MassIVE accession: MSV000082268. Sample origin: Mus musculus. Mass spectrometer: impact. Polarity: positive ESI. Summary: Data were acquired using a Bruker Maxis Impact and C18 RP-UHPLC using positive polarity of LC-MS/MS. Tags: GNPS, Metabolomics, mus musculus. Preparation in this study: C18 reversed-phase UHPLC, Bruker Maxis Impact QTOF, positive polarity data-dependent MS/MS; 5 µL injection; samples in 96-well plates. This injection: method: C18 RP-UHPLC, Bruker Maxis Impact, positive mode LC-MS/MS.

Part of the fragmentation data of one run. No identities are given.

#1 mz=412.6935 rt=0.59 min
strong (>30%): 136.0747 223.1075
medium (5-30%): 129.1012 147.1140 155.0822 160.0764 178.0861 224.1060 242.1149 362.2035

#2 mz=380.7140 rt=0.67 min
strong (>30%): 252.0729
medium (5-30%): 136.0612 162.0771 188.0569 192.0516 206.0677 234.0622
weak (<5%): 145.0968

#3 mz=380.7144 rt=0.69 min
strong (>30%): 252.0728
medium (5-30%): 136.0615 145.0972 162.0772 188.0562 192.0513 206.0670 234.0623
weak (<5%): 173.0914

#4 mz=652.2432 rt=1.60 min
strong (>30%): 346.1177 572.2863 573.2883
medium (5-30%): 110.0709 199.1801 225.0986 259.0849 451.2628 459.2061 574.2902

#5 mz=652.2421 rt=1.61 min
strong (>30%): 259.0863 346.1184 572.2859 573.2894
medium (5-30%): 110.0704 225.0975 423.2728 451.2678 459.2031 574.2903

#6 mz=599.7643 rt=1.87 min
strong (>30%): 136.0754
medium (5-30%): 175.0709 234.1499 293.1124 302.0962 320.1258 348.1158 366.1300 373.1356 433.2469

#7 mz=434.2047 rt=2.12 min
strong (>30%): 159.0910
medium (5-30%): 130.0656 132.0809 160.0948 187.0857 187.1437 215.1400 289.1160
weak (<5%): 101.0706 110.0700

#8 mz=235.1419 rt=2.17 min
strong (>30%): 110.0709
medium (5-30%): 72.0827 82.0526 93.0414 95.0591 164.1204 166.0526 176.1193 178.1335 223.1553

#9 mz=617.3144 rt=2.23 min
strong (>30%): 243.0977 358.1247 540.0065 558.0176 617.3152
medium (5-30%): 147.1122 245.0759 260.1961 393.9706 477.9899

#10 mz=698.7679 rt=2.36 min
strong (>30%): 274.0917 292.1034
medium (5-30%): 121.0284 167.0334 197.0450 204.0851 247.1119 316.1299 334.1440 449.2032

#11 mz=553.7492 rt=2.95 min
strong (>30%): 110.0710 120.0805 173.0914 201.0863 212.1025
medium (5-30%): 102.0544 266.1251 375.1667 380.1743 385.1829

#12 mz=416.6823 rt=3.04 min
strong (>30%): 136.0754
medium (5-30%): 110.0709 119.0486 120.0806 129.1017 147.1125 159.0918 170.0598 201.1233 245.0780

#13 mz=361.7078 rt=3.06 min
strong (>30%): 120.0805
medium (5-30%): 86.0964 103.0538 110.0700 129.1017 147.1130 189.0873 201.1230 217.0828 263.1379

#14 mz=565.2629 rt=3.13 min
strong (>30%): 120.0806 171.1492 175.1192 554.2578
medium (5-30%): 72.0811 136.0754 199.1445 263.1022 273.1199 378.1308

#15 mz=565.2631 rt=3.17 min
strong (>30%): 120.0805 136.0748 171.1493 175.1192
medium (5-30%): 72.0809 199.1442 273.1212 378.1305 436.1839 554.2589

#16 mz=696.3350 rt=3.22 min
strong (>30%): 171.1493 199.1441
medium (5-30%): 120.0803 201.0870 212.1037 266.1244 270.1827 375.1676 399.2238 472.2155

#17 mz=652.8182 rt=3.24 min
strong (>30%): 171.1494 199.1444
medium (5-30%): 110.0711 120.0808 201.0873 212.1033 266.1261 270.1820 375.1673 385.1839

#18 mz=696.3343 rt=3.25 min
strong (>30%): 171.1492 199.1436 270.1819
medium (5-30%): 110.0722 120.0824 201.0876 212.1020 215.1400 375.1646 472.2162

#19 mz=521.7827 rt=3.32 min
strong (>30%): 124.0864 136.0752 246.1345
medium (5-30%): 86.0966 120.0798 209.1044 232.1374 281.1247 317.1906 451.2307

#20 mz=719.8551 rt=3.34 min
strong (>30%): 175.1186 628.3435 629.3460
medium (5-30%): 86.0963 173.1294 201.1223 285.1230 361.1853 531.2885 719.8527

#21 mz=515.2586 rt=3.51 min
strong (>30%): 104.0525 120.0804 206.1002 248.1610 251.1214 446.2619
medium (5-30%): 86.0961 147.1126 199.1806 349.2089

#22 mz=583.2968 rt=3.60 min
strong (>30%): 86.0962 177.0867 195.0873 538.2268
medium (5-30%): 110.0707 155.0814 167.0925 178.0596 226.1185 308.1745

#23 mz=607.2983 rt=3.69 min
strong (>30%): 110.0707 120.0804 237.1236
medium (5-30%): 136.0749 159.1121 166.0612 207.1243 235.1180 238.1266 265.1180

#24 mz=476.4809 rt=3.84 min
strong (>30%): 110.0706 120.0810 126.0212 195.0856 303.1953 319.2427 337.2533 462.2682
medium (5-30%): 175.1141 208.0627

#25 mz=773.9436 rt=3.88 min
strong (>30%): 462.2666 480.2772 481.2804
medium (5-30%): 126.0213 337.2520 338.2554 355.2625 463.2697 482.2784 498.2881

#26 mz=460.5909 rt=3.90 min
strong (>30%): 120.0811 126.0218 129.1012 147.1155 159.1160 161.1315 207.1122 337.2519
medium (5-30%): 208.0648 213.1641

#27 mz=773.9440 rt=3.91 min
strong (>30%): 462.2669 480.2772 481.2807
medium (5-30%): 126.0214 337.2522 338.2552 355.2632 463.2697 482.2783 498.2874

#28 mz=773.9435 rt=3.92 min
strong (>30%): 462.2667 480.2770 481.2802
medium (5-30%): 126.0212 337.2524 355.2626 463.2698 482.2790 498.2878
weak (<5%): 338.2557

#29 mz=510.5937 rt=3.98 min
strong (>30%): 126.0205 337.2514 355.2636 462.2676
medium (5-30%): 147.1141 159.1151 161.1308 208.0641 229.1569 368.1196

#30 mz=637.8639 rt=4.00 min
strong (>30%): 199.1801 227.1749 326.2426
medium (5-30%): 86.0962 136.0744 171.1480 199.1436 200.1822 228.1771 344.1807

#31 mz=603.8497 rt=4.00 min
strong (>30%): 603.8479
medium (5-30%): 70.0657 173.1275 228.1351 229.1533 230.1600 270.1073 273.1794 522.2438 595.3423

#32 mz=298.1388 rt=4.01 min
strong (>30%): 163.9668 181.9778 199.9890
medium (5-30%): 107.0862 145.0995 147.1162 171.1180 200.9918 201.9849 217.9994

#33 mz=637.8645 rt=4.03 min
strong (>30%): 199.1798 227.1746 326.2430
medium (5-30%): 86.0958 136.0748 171.1485 175.1178 199.1439 228.1778 344.1823

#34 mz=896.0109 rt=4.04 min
strong (>30%): 199.1798 227.1743 326.2428 425.3120 637.8635 638.3669 687.3560 688.3563 850.4172
medium (5-30%): 851.4193

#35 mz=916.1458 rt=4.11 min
strong (>30%): 120.0796 173.1273 201.1220 891.0096 891.5108 892.0123
medium (5-30%): 294.1797 348.1890 744.4238 916.1445

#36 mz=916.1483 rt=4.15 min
strong (>30%): 201.1241 245.1118 274.0910 891.0109 891.5099 892.0135
medium (5-30%): 120.0799 173.1270 348.1912 583.3214

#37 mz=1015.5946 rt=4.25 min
strong (>30%): 462.2671 480.2774
medium (5-30%): 337.2525 463.2695 464.2678 481.2794 498.2881 499.2917 516.2977
weak (<5%): 482.2796

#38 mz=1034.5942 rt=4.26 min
strong (>30%): 462.2670 480.2774 498.2877
medium (5-30%): 337.2524 463.2702 464.2682 481.2805 499.2910 516.2983 1031.5906

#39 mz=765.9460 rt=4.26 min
strong (>30%): 462.2670
medium (5-30%): 319.2414 337.2530 338.2559 463.2703 464.2755 480.2769 481.2811 498.2857
weak (<5%): 465.2836

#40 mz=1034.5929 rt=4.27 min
strong (>30%): 462.2669 463.2702 480.2773 498.2879
medium (5-30%): 337.2523 464.2677 481.2806 499.2911 516.2984 1031.5902

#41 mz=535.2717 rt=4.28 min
strong (>30%): 337.2516 462.2665
medium (5-30%): 126.0204 148.0026 395.2538 413.2648 463.2698 484.2480 500.2136 518.2250

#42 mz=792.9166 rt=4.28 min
strong (>30%): 462.2668
medium (5-30%): 319.2411 337.2531 463.2704 464.2663 480.2755 500.2136 501.2172 518.2229 554.2446

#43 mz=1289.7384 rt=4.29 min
strong (>30%): 462.2668 480.2773 498.2880 516.2984 1031.5898 1032.5925
medium (5-30%): 463.2701 481.2802 499.2899 1033.5929

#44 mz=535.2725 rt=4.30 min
strong (>30%): 148.0028 337.2521 462.2666 463.2690
medium (5-30%): 395.2552 413.2654 484.2501 500.2145 502.2576 518.2226

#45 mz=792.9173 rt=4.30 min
strong (>30%): 462.2664 463.2708 500.2140
medium (5-30%): 337.2519 338.2562 464.2685 480.2765 501.2180 518.2228 554.2449

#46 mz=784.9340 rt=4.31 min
strong (>30%): 462.2670 538.2802
medium (5-30%): 337.2528 413.2663 463.2692 480.2770 484.2471 502.2585 520.2706 539.2836

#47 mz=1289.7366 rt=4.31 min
strong (>30%): 462.2667 480.2776 498.2877 516.2985 1031.5896 1032.5930
medium (5-30%): 463.2698 481.2800 499.2910 1033.5929

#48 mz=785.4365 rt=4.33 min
strong (>30%): 462.2670 463.2697 538.2797
medium (5-30%): 337.2523 480.2794 484.2469 498.2885 502.2592 520.2712 539.2836

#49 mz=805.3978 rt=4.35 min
strong (>30%): 120.0800 187.1073 215.1017 233.1649 362.1712 462.2668
medium (5-30%): 337.2519 463.2712 480.2753 717.3228

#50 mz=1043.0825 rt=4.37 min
strong (>30%): 462.2665 480.2774 498.2868 538.2798
medium (5-30%): 463.2704 481.2819 516.2985 520.2704 539.2827 1031.5890

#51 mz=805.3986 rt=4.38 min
strong (>30%): 120.0805 187.1077 215.1023 362.1706 462.2674
medium (5-30%): 337.2520 463.2711 480.2753 554.2515 717.3210

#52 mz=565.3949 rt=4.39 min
strong (>30%): 565.3955
medium (5-30%): 120.0812 124.0804 147.1148 337.2514 516.1852 534.1951 552.2081 554.2443
weak (<5%): 227.1778

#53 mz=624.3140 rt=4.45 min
strong (>30%): 622.0276
medium (5-30%): 540.0046

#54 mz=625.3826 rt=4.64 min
strong (>30%): 622.0290
medium (5-30%): 540.0052 623.0316
weak (<5%): 477.9889 558.0154

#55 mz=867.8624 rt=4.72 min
strong (>30%): 173.1283 201.1230
medium (5-30%): 174.1320 351.1171 362.1021 452.1659 567.1926 680.2674 827.3429 867.8592

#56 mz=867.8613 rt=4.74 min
strong (>30%): 173.1279 201.1229
medium (5-30%): 351.1190 362.1015 376.2232 452.1645 567.1917 680.2802 827.3444 867.8668

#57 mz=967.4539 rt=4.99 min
strong (>30%): 251.1019 770.8992 771.3987 771.9009
medium (5-30%): 159.0910 260.1966 373.2798 671.2803 671.7824 772.3992

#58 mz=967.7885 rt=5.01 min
strong (>30%): 159.0908 251.1024 770.8962 771.3998 771.9007
medium (5-30%): 260.1973 373.2804 671.2813 672.4427 772.4014

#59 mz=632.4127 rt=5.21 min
strong (>30%): 355.2635 465.2527
medium (5-30%): 356.2674 373.2736 447.2428 448.2454 466.2562 483.2639

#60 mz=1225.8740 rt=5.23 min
strong (>30%): 355.2638 373.2745
medium (5-30%): 356.2672 374.2779 391.2850 799.5722 817.5831 818.5867

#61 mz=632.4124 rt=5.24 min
strong (>30%): 355.2636 465.2528
medium (5-30%): 356.2670 373.2751 447.2423 448.2478 466.2569 483.2613
weak (<5%): 337.2526

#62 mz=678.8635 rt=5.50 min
strong (>30%): 136.0754
medium (5-30%): 86.0957 120.0808 216.0979 233.0918 258.1464 275.1713 278.1147 388.2579 393.1420

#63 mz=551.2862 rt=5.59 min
strong (>30%): 151.0750 191.1060
medium (5-30%): 120.0819 152.0770 175.0750 193.1600 205.1252 217.0860 337.2531 357.2436

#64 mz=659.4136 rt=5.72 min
strong (>30%): 659.4124
medium (5-30%): 187.0748 487.3376
weak (<5%): 411.3328 426.3434 444.3613 487.3790 657.3585

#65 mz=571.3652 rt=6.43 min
strong (>30%): 217.0863 247.0966 291.0870 496.3560
medium (5-30%): 175.0763 216.0792 218.0900 248.1019 273.0778 497.3579

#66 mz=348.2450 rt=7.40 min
strong (>30%): 311.1915 329.2024
medium (5-30%): 112.0286 131.0023 149.0134 167.0232 223.0503 293.1807 312.1958 330.2048

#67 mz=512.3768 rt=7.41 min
strong (>30%): 230.1368 311.1920 329.2025 348.2449 348.7470
medium (5-30%): 112.0283 223.0500 293.1810 312.1956 349.2488

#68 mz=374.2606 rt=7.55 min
strong (>30%): 131.0017 149.0127 337.2071
medium (5-30%): 95.0856 112.0287 167.0231 197.1220 319.1974 338.2106 355.2191

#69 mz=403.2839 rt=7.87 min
strong (>30%): 240.2681 298.2611 403.2845
medium (5-30%): 116.0168 116.0537 120.0814 299.2629 311.1915 329.2014 401.2859

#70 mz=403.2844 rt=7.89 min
strong (>30%): 240.2696 298.2630
medium (5-30%): 116.0164 116.0520 252.2687 264.2672 281.2319 299.2623 401.2835 403.2849

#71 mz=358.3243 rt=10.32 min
strong (>30%): 219.1752
medium (5-30%): 161.0956 203.1429 205.1577 217.1590 220.1769 273.2199 343.2980
weak (<5%): 163.1133

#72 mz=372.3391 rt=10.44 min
strong (>30%): 233.1901
medium (5-30%): 161.0992 217.1598 234.1955

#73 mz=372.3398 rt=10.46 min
strong (>30%): 233.1901
medium (5-30%): 217.1598 234.1922

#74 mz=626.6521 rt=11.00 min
strong (>30%): 623.0312 624.0339
medium (5-30%): 190.9026 478.9926 541.0090 622.0361
weak (<5%): 394.9760 456.9902 559.0188 625.0361

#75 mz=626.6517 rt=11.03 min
strong (>30%): 190.9014 623.0294 624.0363
medium (5-30%): 413.9733 477.9974 478.9907 541.0169 559.0240 560.0212 625.0341
